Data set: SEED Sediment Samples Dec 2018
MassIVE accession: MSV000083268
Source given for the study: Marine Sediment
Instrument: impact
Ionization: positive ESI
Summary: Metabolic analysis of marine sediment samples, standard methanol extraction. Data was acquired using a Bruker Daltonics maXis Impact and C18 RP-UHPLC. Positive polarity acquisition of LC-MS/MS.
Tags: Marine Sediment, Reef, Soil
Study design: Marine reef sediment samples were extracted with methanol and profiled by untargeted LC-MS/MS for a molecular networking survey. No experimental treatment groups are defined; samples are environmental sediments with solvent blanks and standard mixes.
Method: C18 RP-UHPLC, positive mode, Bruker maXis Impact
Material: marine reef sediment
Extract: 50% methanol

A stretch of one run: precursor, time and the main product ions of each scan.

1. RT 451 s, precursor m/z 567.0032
567.0023	100
158.9633	17
226.9515	15
90.9765	9
307.2643	8
89.0621	6
563.8647	5
437.2337	5
523.3042	5

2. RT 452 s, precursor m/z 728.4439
728.4418	100
133.0846	4
307.2660	4
308.2668	2
200.9526	2
158.9656	1
662.9110	1
684.3991	1
121.1033	1
216.9260	1
710.0957	1
663.4044	1
640.0516	1
400.8389	1
177.1142	1
262.9235	1

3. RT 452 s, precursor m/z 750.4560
750.4548	100
307.2619	4
133.0869	2
216.9208	2
684.9164	2
308.2674	1
177.1100	1
226.9523	1
684.4072	1
724.7584	1
747.4451	1
724.1009	1
158.9626	1

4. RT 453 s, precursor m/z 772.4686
772.4677	100
307.2622	4
706.4279	3
706.9297	2
158.9648	2
133.0861	2
226.9529	2
707.4421	1
308.2748	1
264.9303	1
768.4512	1
227.1982	1
128.9542	1
596.6901	1

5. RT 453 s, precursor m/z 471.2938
471.2905	100
200.9506	6

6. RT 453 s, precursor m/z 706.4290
706.4294	100
307.2622	5
158.9661	3
644.0097	2
640.3863	2
200.9530	2
226.9527	2
308.2679	2
177.1133	2
670.8984	1
684.3963	1
133.0846	1
89.0611	1
368.8907	1
73.0304	1
665.7715	1

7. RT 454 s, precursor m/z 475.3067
475.3059	100
200.9493	4
128.9518	2
473.3450	2

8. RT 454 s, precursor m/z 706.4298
706.4297	100
640.3853	2
226.9513	2
307.2586	2
216.9201	2
525.2935	2
703.4254	2
90.9782	1
644.0029	1
680.4087	1
507.2682	1
661.7198	1

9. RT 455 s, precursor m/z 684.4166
684.4161	100
216.9236	4
307.2594	3
128.9532	3
255.2332	3
158.9659	2
226.9492	2
508.2742	2
618.3734	2
386.2501	2
507.2693	2
681.4132	2
649.3879	2
177.1096	1
640.3855	1
665.3916	1

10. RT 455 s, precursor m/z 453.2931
453.2918	100
129.0699	2

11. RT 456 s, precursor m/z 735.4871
735.4872	100
305.2456	2
732.4938	1
307.2688	1
706.4384	1
200.9508	1
90.9765	1
326.8956	1
507.2615	1
158.9655	1
691.1049	1

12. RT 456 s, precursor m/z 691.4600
691.4606	100
688.4677	1
662.9029	1
226.9484	1
689.4769	1
689.4077	1

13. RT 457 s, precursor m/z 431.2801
431.2803	100
158.9621	13
311.2939	10
90.9767	5

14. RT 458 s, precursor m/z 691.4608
691.4601	100
226.9515	14
158.9623	9
689.4315	9
689.9305	8
216.9258	6
200.9534	5
662.9087	4
662.3919	4

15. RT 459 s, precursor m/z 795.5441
795.5442	100
728.4364	1

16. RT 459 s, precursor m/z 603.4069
603.4088	100
600.4193	12
601.3655	4
200.9528	3
601.4166	3
262.9240	3

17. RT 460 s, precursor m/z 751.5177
751.5185	100
750.4571	2
750.9556	1

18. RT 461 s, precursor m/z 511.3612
511.3595	100
287.0591	6

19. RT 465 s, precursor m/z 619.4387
619.4394	100
540.0058	14
477.9898	5
558.0170	4
475.9935	3
393.9724	3
455.9871	3
415.9718	2
413.9759	2
331.9547	1
351.9582	1
541.0097	1
289.9438	1
457.9829	1
333.9470	1
353.9552	1
373.9646	1
125.9911	1
291.9366	1
290.9263	1
287.9483	1

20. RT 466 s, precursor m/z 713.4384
713.4418	100
711.4753	13
647.3994	11
226.9483	8
670.0663	7
307.2596	7
647.8965	6
304.9135	6
158.9657	5

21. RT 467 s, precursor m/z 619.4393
619.4399	100
540.0066	57
477.9894	20
558.0172	18
393.9692	15
475.9947	12
455.9890	11
415.9744	8
413.9756	8
331.9531	6
353.9538	5
457.9850	5
541.0104	4
351.9620	4
289.9417	4
333.9518	3
287.9472	3
125.9899	3
373.9677	3
269.9355	3
329.9550	2
274.9325	2
291.9388	2
395.9678	2
371.9663	2
311.9494	2
478.9772	2
204.9725	2
559.0167	2
597.0281	2
290.9264	2
391.9762	2
596.6883	2
292.9249	1
247.9343	1
354.9415	1

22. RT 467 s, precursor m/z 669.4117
669.4115	100
200.9531	5
307.2611	2
308.2675	2
666.4341	1
190.9236	1
226.9525	1
144.0753	1
667.3557	1
667.4420	1
604.3627	1
626.3724	1

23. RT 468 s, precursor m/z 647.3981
647.3981	100
626.0398	1
644.0145	1
307.2588	1
645.4048	1
519.2639	1
308.2635	1
226.9520	1
582.3489	1
576.4322	1
475.2824	1

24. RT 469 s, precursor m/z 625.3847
622.0283	100
625.3845	32
623.0318	25
540.0074	11
477.9885	5
558.0152	4
475.9958	3
393.9709	3
541.0104	3
455.9889	2
413.9759	2

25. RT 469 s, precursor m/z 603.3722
603.3709	100
307.2636	2
89.0592	1
200.9527	1

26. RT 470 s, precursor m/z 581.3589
581.3579	100
307.2630	2
128.9533	1

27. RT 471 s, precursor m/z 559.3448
559.3447	100
307.2615	2
158.9644	1

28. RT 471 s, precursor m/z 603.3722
603.3699	100
537.3365	9
200.9503	6
537.8399	4
128.9517	3
538.3404	3
90.9759	3
600.6895	2
307.2641	2
245.1565	2
262.9218	2

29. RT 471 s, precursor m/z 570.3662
537.3322	100
537.8322	59
538.3320	16
307.2613	9
133.0859	3
570.3611	3
128.9558	3
158.9620	2
351.2870	2
200.9515	2
538.8316	2
308.2721	2

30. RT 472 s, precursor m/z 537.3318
537.3317	100
307.2640	2
200.9522	1
308.2677	1
